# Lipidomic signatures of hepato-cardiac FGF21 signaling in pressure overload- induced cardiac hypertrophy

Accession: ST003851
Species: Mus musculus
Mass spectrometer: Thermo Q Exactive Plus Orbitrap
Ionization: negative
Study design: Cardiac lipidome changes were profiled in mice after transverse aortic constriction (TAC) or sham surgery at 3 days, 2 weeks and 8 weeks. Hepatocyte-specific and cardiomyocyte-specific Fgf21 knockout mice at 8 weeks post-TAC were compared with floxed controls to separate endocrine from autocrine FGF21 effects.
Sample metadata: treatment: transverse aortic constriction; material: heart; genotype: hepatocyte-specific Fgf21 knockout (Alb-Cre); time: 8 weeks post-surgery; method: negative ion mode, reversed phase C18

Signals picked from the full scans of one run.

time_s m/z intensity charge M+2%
59 614.347 3.9e5 1 -
59 158.892 3.3e5 - -
59 504.310 3.1e5 1 -
59 253.217 1.4e5 - -
59 1083.664 8.5e4 - -
59 362.238 8.0e4 - -
59 176.858 7.2e4 - -
59 554.302 6.8e4 - -
59 839.619 6.6e4 - -
59 581.322 6.6e4 - -
59 556.326 6.4e4 - -
60 678.309 1.3e5 1 -
60 337.206 8.3e4 - -
61 712.262 7.7e4 - -
62 297.244 3.1e5 1 -
62 245.895 2.8e5 - -
62 486.344 1.5e5 - -
62 307.195 1.0e5 - -
62 267.197 6.0e4 - -
62 514.320 3.0e5 1 -
62 488.305 2.6e5 1 -
62 526.294 2.3e5 1 -
62 468.333 1.9e5 1 -
62 422.328 1.5e5 - -
62 528.273 1.1e5 - -
62 713.260 9.0e4 - -
62 176.858 6.2e4 - -
63 526.315 2.2e5 - -
63 227.907 1.2e5 - -
64 164.894 3.2e5 - -
64 183.916 1.5e5 - -
64 218.877 1.3e5 - -
64 381.233 7.1e4 - -
64 485.328 6.4e4 - -
65 536.300 2.5e5 1 -
65 250.145 1.2e5 - -
65 554.289 8.3e4 - -
66 242.823 3.2e5 - -
66 217.878 2.4e5 - -
66 198.903 1.8e5 - -
66 178.858 1.4e5 - -
66 176.858 7.3e4 - -
68 249.149 1.6e5 - -
68 526.294 1.4e5 - -
68 680.379 1.1e5 - -
69 929.565 3.6e5 - -
69 959.611 1.8e5 1 -
69 321.220 1.7e5 - -
69 612.209 9.0e4 - -
69 532.266 7.7e4 - -
70 613.207 1.9e5 - -
70 564.204 1.8e5 1 50
70 567.201 1.8e5 - -
70 351.222 9.8e4 - -
70 212.997 6.3e4 - -
70 178.858 1.2e5 - -
73 624.352 2.2e5 1 -
73 1061.680 9.8e4 1 -
73 437.024 7.8e4 - -
73 245.004 6.9e4 - -
73 612.261 6.5e4 - -
74 255.233 3.8e5 - -
74 158.081 3.0e5 - -
74 530.303 2.5e5 - -
74 557.321 2.2e5 - -
74 762.601 1.4e5 1 -
74 608.319 1.2e5 - -
74 839.619 1.1e5 1 -
74 643.254 1.0e5 - -
74 355.021 8.2e4 - -
74 532.299 7.0e4 - -
74 365.025 6.4e4 - -
74 391.003 6.0e4 - -
75 688.262 3.8e5 - -
75 689.260 2.9e5 1 -
75 162.998 8.8e4 - -
75 650.368 7.1e4 - -
75 444.333 6.5e4 - -
75 319.002 6.4e4 - -
75 349.013 6.0e4 - -
75 307.002 5.9e4 - -
75 161.893 3.3e5 - -
75 228.905 7.2e4 - -
76 240.825 2.7e5 - -
76 536.300 1.2e5 - -
77 470.349 1.7e5 1 -
77 178.858 1.5e5 - -
77 506.325 1.3e5 - -
77 592.363 1.0e5 - -
78 469.333 9.6e4 1 -
78 295.228 7.8e4 - -
79 330.858 2.1e5 1 -
79 174.860 1.4e5 - -
79 562.315 7.5e4 - -
79 161.884 4.0e5 - -
79 584.358 1.8e5 1 -
79 381.196 9.0e4 - -
80 390.269 2.7e5 1 -
82 177.859 1.4e5 - -
82 210.848 7.9e4 - -
83 330.858 2.8e5 - -
83 524.336 2.6e5 1 -
83 217.878 2.5e5 - -
83 332.856 1.7e5 - -
83 450.360 7.8e4 - -
83 176.858 7.5e4 - -
84 171.884 1.6e5 - -
84 178.858 1.5e5 - -
84 212.849 1.5e5 - -
84 204.878 7.8e4 - -
84 376.836 7.4e4 - -
84 215.845 6.2e4 - -
84 334.856 4.0e5 - -
84 248.826 3.5e5 - -
84 338.858 2.3e5 - -
84 201.879 7.9e4 - -
85 242.823 3.7e5 - -
85 161.893 3.2e5 - -
85 228.853 6.3e4 - -
85 236.841 6.1e4 - -
86 526.352 3.4e5 1 -
86 349.817 8.9e4 - -
87 494.326 5.9e4 - -
88 330.858 2.4e5 - -
91 335.857 2.1e5 - -
91 466.294 1.2e5 - -
91 210.848 7.7e4 - -
91 218.877 1.2e5 - -
91 176.858 6.8e4 - -
92 462.300 3.8e5 1 -
92 184.889 3.7e5 - -
92 180.859 2.2e5 - -
92 207.878 1.3e5 - -
93 161.893 3.5e5 - -
93 164.894 3.1e5 - -
93 330.858 2.4e5 - -
93 200.850 2.1e5 - -
93 184.863 9.8e4 - -
93 244.904 7.5e4 - -
93 301.866 6.9e4 - -
93 180.855 6.0e4 - -
93 173.881 5.9e4 - -
93 202.856 1.6e5 - -
93 341.884 8.2e4 - -
93 195.854 7.1e4 - -
93 298.867 6.2e4 - -
93 337.856 6.0e4 - -
94 245.824 3.6e5 - -
94 198.903 3.2e5 - -
94 198.864 2.9e5 - -
94 219.875 8.2e4 - -
94 401.143 6.8e4 - -
94 638.368 6.1e4 - -
95 210.848 7.8e4 - -
95 241.825 7.2e4 - -
95 417.138 6.0e4 - -
95 176.858 6.7e4 - -
96 197.851 8.0e4 - -
97 210.848 7.2e4 - -
97 184.889 3.6e5 - -
98 178.858 1.2e5 - -
98 620.358 7.9e4 - -
99 333.857 3.6e5 - -
99 245.816 7.2e4 - -
100 245.895 3.9e5 - -
100 212.997 5.9e4 - -
100 652.384 1.7e5 1 -
100 377.143 1.1e5 - -
100 218.877 1.0e5 - -
101 295.001 5.9e4 - -
102 859.588 3.4e5 1 16
102 682.340 3.1e5 1 -
102 716.293 2.6e5 - -
102 717.291 2.5e5 1 -
102 585.352 2.0e5 1 -
102 508.331 1.8e5 1 -
102 636.350 1.4e5 1 -
102 283.264 8.5e4 - -
102 671.286 7.8e4 - -
102 762.601 7.7e4 1 -
102 820.216 7.3e4 - -
102 479.034 6.5e4 - -
103 558.334 2.0e5 1 27
104 839.619 8.4e4 1 -
106 594.378 2.5e5 1 -
106 564.331 2.0e5 1 -
107 176.858 6.5e4 - -
108 443.154 2.0e5 1 -
108 178.858 1.1e5 - -
108 505.114 8.8e4 - -
108 210.848 6.5e4 - -
108 427.159 3.5e5 1 -
108 327.234 2.7e5 1 -
108 502.114 9.3e4 - -
108 503.112 7.2e4 - -
109 176.858 6.6e4 - -
109 583.257 6.0e4 - -
113 330.858 2.6e5 - -
113 176.858 6.8e4 - -
113 198.864 3.4e5 - -
113 218.877 1.3e5 - -
113 349.817 8.9e4 - -
114 200.887 6.2e4 - -
115 184.889 3.7e5 - -
115 161.893 3.5e5 - -
115 150.888 3.5e5 - -
115 158.892 3.5e5 - -
115 445.190 3.4e5 - -
115 506.151 3.2e5 - -
115 503.150 2.9e5 - -
115 509.152 2.7e5 - -
115 429.196 2.6e5 - -
115 667.533 2.2e5 - -
115 244.904 1.5e5 - -
115 177.907 1.3e5 - -
115 161.888 1.3e5 - -
115 152.885 1.2e5 - -
115 217.853 1.1e5 - -
115 473.283 8.9e4 - -
115 158.889 8.7e4 - -
115 179.856 6.5e4 - -
115 166.890 6.4e4 - -
115 163.888 5.9e4 - -
116 202.856 2.3e5 - -
116 274.896 1.8e5 - -
116 218.877 1.1e5 - -
116 210.848 7.4e4 - -
116 176.858 5.9e4 - -
118 403.159 1.2e5 - -
118 419.154 8.1e4 - -
119 303.233 5.9e4 - -
120 176.858 7.1e4 - -
122 915.545 6.9e4 - -
123 554.383 7.4e4 - -
124 914.542 1.2e5 - -
124 210.848 8.5e4 - -
125 212.997 6.6e4 - -
127 457.113 1.8e5 - -
127 584.052 1.1e5 - -
127 302.865 8.8e4 - -
127 453.113 8.6e4 - -
127 456.114 8.5e4 - -
128 454.114 1.5e5 - -
128 178.858 1.4e5 - -
128 455.112 1.2e5 - -
128 247.824 1.2e5 - -
128 611.070 1.2e5 - -
128 451.115 1.1e5 - -
128 342.856 1.0e5 - -
128 459.115 8.7e4 - -
128 461.145 7.5e4 - -
128 826.489 8.2e4 1 -
128 279.233 6.9e4 - -
128 244.829 6.2e4 - -
129 466.331 6.9e4 - -
129 494.326 6.6e4 - -
131 335.857 2.4e5 - -
132 886.510 7.2e4 - -
133 332.856 2.0e5 - -
137 161.893 3.6e5 - -
137 218.877 1.4e5 - -
137 210.848 8.9e4 - -
137 228.853 6.9e4 - -
137 339.788 6.1e4 - -
140 176.858 6.6e4 - -
142 334.856 4.0e5 - -
145 178.858 1.7e5 - -
146 219.878 2.2e5 - -
147 202.857 1.2e5 - -
147 178.977 9.3e4 - -
150 161.893 3.5e5 - -
150 176.858 7.0e4 - -
150 622.410 6.9e4 - -
156 330.858 3.1e5 - -
157 176.858 6.1e4 - -
161 248.826 3.9e5 - -
161 436.132 1.3e5 - -
161 433.133 7.9e4 - -
161 434.131 7.7e4 - -
161 590.090 7.3e4 - -
161 212.997 6.2e4 - -
161 563.071 5.9e4 - -
162 374.173 3.7e5 - -
162 433.113 1.4e5 - -
162 431.112 1.1e5 - -
162 430.114 1.1e5 - -
162 359.846 1.0e5 - -
162 427.115 9.0e4 - -
162 358.848 6.6e4 3 -
162 435.133 6.5e4 - -
162 430.134 6.5e4 - -
162 176.858 6.8e4 - -
162 587.071 6.7e4 - -
162 242.816 6.2e4 - -
165 178.858 1.5e5 - -
165 373.011 7.8e4 - -
165 212.997 6.0e4 - -
166 218.877 1.4e5 - -
166 387.027 8.4e4 - -
167 164.894 3.7e5 - -
167 200.850 3.6e5 - -
167 259.901 2.6e5 - -
167 156.980 2.5e5 - -
167 312.172 2.4e5 - -
167 557.152 2.3e5 - -
167 183.916 2.1e5 - -
167 217.853 2.0e5 - -
167 227.907 1.8e5 - -
167 473.283 1.8e5 - -
167 197.851 1.6e5 - -
167 190.858 1.6e5 - -
167 195.854 1.5e5 - -
167 340.204 1.5e5 - -
167 162.887 1.5e5 - -
167 279.164 1.4e5 - -
167 182.918 1.3e5 - -
167 161.888 1.2e5 - -
167 341.858 1.2e5 - -
167 297.146 1.1e5 - -
167 170.832 1.0e5 - -
167 309.175 9.2e4 - -
167 451.325 9.1e4 - -
167 199.864 8.5e4 - -
167 233.930 7.6e4 - -
167 313.165 6.8e4 - -
167 163.888 6.1e4 - -
167 194.877 6.1e4 - -
167 332.827 5.9e4 - -
169 161.893 3.7e5 - -
169 159.884 3.0e5 - -
169 177.907 3.0e5 - -
169 184.863 3.0e5 - -
169 161.912 3.0e5 - -
169 573.147 2.9e5 - -
169 745.611 2.7e5 1 -
169 265.148 2.6e5 - -
169 311.164 2.0e5 - -
169 859.588 2.0e5 1 -
169 193.926 1.6e5 - -
169 342.855 1.4e5 - -
169 243.953 1.3e5 - -
169 151.888 1.3e5 - -
169 185.863 9.4e4 - -
169 256.906 9.4e4 - -
169 293.180 9.4e4 - -
169 275.896 9.2e4 - -
169 156.897 8.9e4 - -
169 160.888 8.1e4 - -
169 196.878 6.8e4 - -
169 166.890 6.4e4 - -
169 260.899 6.3e4 - -
169 358.996 5.9e4 - -
170 202.856 3.3e5 - -
170 197.856 1.8e5 - -
170 164.888 1.8e5 - -
170 214.859 7.8e4 - -
170 209.822 7.2e4 - -
170 193.878 6.5e4 - -
170 214.851 6.3e4 - -
170 180.889 6.2e4 - -
171 212.849 1.5e5 - -
171 178.858 1.3e5 - -
171 314.866 5.9e4 - -
174 218.877 1.2e5 - -
175 210.848 8.1e4 - -
175 906.552 6.6e4 - -
177 184.889 3.5e5 - -
177 176.858 7.5e4 - -
179 218.877 1.1e5 - -
179 736.520 7.4e4 - -
179 176.858 8.0e4 - -
181 492.346 2.6e5 1 -
181 178.858 1.3e5 - -
181 942.573 1.0e5 1 -
183 188.887 3.9e5 - -
185 854.520 2.6e5 1 17
187 839.488 2.8e5 1 17
187 494.362 8.5e4 - -
188 178.977 8.9e4 - -
188 206.972 1.2e5 - -
189 192.855 9.4e4 - -
189 206.850 8.4e4 - -
190 178.858 1.7e5 - -
191 815.488 2.2e5 1 -
191 224.871 6.1e4 - -
192 511.277 1.1e5 - -
193 219.875 1.8e5 - -
193 465.341 7.0e4 - -
194 218.877 1.3e5 - -
196 838.525 6.6e4 - -
197 425.307 7.3e4 - -
198 866.556 1.2e5 1 -
198 218.877 1.2e5 - -
198 176.858 7.6e4 - -
199 864.541 6.2e4 - -
200 184.889 3.6e5 - -
201 791.488 1.7e5 1 13
202 834.551 2.2e5 1 -
203 624.425 3.2e5 1 -
203 650.441 1.0e5 - -
